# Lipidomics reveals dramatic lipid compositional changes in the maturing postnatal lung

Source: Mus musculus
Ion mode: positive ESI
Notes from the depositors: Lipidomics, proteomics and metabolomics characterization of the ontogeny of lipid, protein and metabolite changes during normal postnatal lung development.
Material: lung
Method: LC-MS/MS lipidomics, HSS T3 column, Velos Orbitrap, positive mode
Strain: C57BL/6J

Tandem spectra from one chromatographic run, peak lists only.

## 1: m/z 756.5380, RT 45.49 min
183.9789 (100)  184.9901 (25)  697.4437 (18)  615.5079 (13)  738.5142 (11)  185.9508 (11)  573.4338 (4)

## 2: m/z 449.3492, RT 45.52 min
291.1025 (100)  290.1017 (87)  141.0871 (54)  142.0792 (45)  289.0807 (31)  85.0625 (20)  99.0933 (18)  143.1204 (13)  309.1390 (13)  308.1371 (10)  431.3470 (10)  149.0451 (4)

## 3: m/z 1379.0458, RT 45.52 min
861.5143 (100)  678.4709 (79)  701.5291 (71)  692.5181 (9)

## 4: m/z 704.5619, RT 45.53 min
184.0719 (100)  185.0753 (22)  186.0761 (18)

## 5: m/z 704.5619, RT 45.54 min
184.0360 (100)  185.0328 (34)  186.0307 (31)  686.6615 (16)  187.0432 (4)

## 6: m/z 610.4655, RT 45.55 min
592.4731 (100)  355.0503 (19)  184.0018 (14)  593.1868 (6)  185.0804 (5)  591.5581 (4)

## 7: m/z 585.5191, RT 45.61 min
269.1439 (100)  203.0850 (40)  287.1966 (25)  281.1995 (22)  171.0694 (12)  353.3382 (12)  201.1744 (11)  225.1635 (11)  241.1935 (10)  567.4225 (10)  271.3113 (9)  199.1088 (9)  147.0415 (8)  299.2315 (7)

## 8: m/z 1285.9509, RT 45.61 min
184.0717 (100)  608.4603 (13)  104.1063 (12)

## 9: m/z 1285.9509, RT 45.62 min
678.5123 (100)  608.4706 (54)  781.6072 (41)  590.4631 (10)  622.4677 (9)  692.6052 (7)

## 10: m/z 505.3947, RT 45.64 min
460.4041 (100)  489.1851 (76)  154.9811 (44)  282.9604 (32)  358.6595 (28)  379.4329 (25)  487.5389 (25)  461.4356 (22)  417.0173 (18)  364.3524 (17)  385.3277 (14)  442.1499 (14)  444.3579 (13)  282.1918 (13)

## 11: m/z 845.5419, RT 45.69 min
585.5255 (100)  184.0046 (21)  660.6235 (20)  673.6122 (8)  827.6630 (7)  505.1823 (5)  559.3633 (4)

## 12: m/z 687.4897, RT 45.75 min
375.1931 (100)  393.1849 (94)  551.5728 (79)  154.9420 (34)  449.2264 (32)  210.9668 (26)  295.1978 (13)  552.5142 (12)  376.1761 (11)  239.1519 (11)  431.2381 (9)  184.1015 (8)  394.1783 (8)  546.4566 (7)

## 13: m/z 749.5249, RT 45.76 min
183.9968 (100)  564.4733 (65)  731.6149 (38)  691.4829 (21)  185.0705 (13)  608.5148 (11)  364.2314 (9)  497.4380 (8)  563.6245 (8)  496.5619 (8)  690.5192 (7)  339.2807 (6)  567.4884 (5)  713.6262 (4)

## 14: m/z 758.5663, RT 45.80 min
183.9987 (100)  715.4445 (24)  617.4722 (24)  740.5295 (10)

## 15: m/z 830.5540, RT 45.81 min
183.9906 (100)  185.0099 (26)  743.5665 (15)  771.5977 (14)  645.5743 (11)  185.9698 (8)  812.6819 (7)  758.5664 (4)

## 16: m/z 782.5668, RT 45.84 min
184.0415 (100)  641.5115 (88)  724.5248 (20)  764.5864 (13)  723.4976 (12)  700.4668 (8)  597.6106 (6)  664.5308 (6)

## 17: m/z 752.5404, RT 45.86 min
183.9829 (100)  693.5316 (15)  611.5402 (14)  734.5304 (14)  364.2888 (11)  497.4087 (6)  498.3535 (6)  392.3467 (6)  735.5404 (5)

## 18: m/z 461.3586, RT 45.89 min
307.1223 (100)  321.1423 (96)  141.0861 (61)  289.1360 (55)  303.0847 (38)  155.0360 (37)  99.0091 (36)  85.0895 (31)  443.4131 (21)  166.9456 (18)  148.9565 (14)  83.1049 (13)  307.7456 (5)  429.3741 (5)

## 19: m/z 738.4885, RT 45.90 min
184.0717 (100)  597.4734 (48)  312.2585 (12)  311.2550 (11)  185.0754 (11)  596.4716 (6)  313.2605 (6)

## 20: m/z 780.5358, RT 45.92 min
183.9779 (100)  563.5144 (57)  422.2434 (41)  762.5433 (21)  185.0532 (17)  721.5040 (14)  593.3995 (13)  639.5897 (13)  622.3973 (11)  186.0302 (9)  623.5485 (9)  638.4760 (7)  396.1382 (6)

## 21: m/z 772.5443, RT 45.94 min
183.9701 (100)  754.4910 (82)  631.5532 (70)  434.1840 (59)  433.1527 (59)  390.1836 (21)  388.2960 (16)  755.3512 (10)  496.3586 (10)  713.4811 (9)  383.3172 (6)  460.3353 (6)  459.3245 (5)  698.4335 (4)

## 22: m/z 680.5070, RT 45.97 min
184.0718 (100)  185.0753 (27)  186.0760 (14)

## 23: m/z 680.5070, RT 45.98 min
183.9982 (100)  184.9642 (31)  185.9816 (14)

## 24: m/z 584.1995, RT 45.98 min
237.0772 (100)  239.0738 (53)  238.0778 (31)  313.0927 (6)  311.0952 (5)

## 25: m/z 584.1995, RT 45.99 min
535.1520 (100)  237.0500 (20)  239.0381 (14)  534.4739 (10)  238.0023 (9)  373.0687 (5)

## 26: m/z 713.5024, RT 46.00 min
577.5250 (100)  393.2332 (54)  572.5690 (53)  375.2249 (53)  265.2061 (39)  303.2691 (26)  154.9487 (25)  210.9911 (25)  449.3295 (24)  401.1919 (18)  419.2377 (16)  321.2585 (14)  683.7482 (13)  475.3559 (12)

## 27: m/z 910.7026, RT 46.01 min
283.0165 (100)  184.0717 (75)  284.0205 (17)  628.5336 (15)  343.1924 (12)  298.9825 (6)  327.2893 (5)

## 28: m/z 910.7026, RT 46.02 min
650.5658 (100)  725.5367 (98)  282.9337 (63)  651.5892 (36)  649.5809 (25)  892.4341 (19)  628.5492 (16)  668.6186 (15)  770.5339 (14)  850.5612 (13)  893.5676 (13)  343.2079 (10)  669.5401 (9)  868.5637 (8)

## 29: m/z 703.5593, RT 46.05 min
184.0038 (100)  185.0063 (32)  685.6041 (13)  185.9965 (12)

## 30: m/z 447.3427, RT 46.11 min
289.0458 (100)  141.0577 (65)  307.1225 (20)  85.1210 (15)  99.0824 (14)  148.9688 (6)
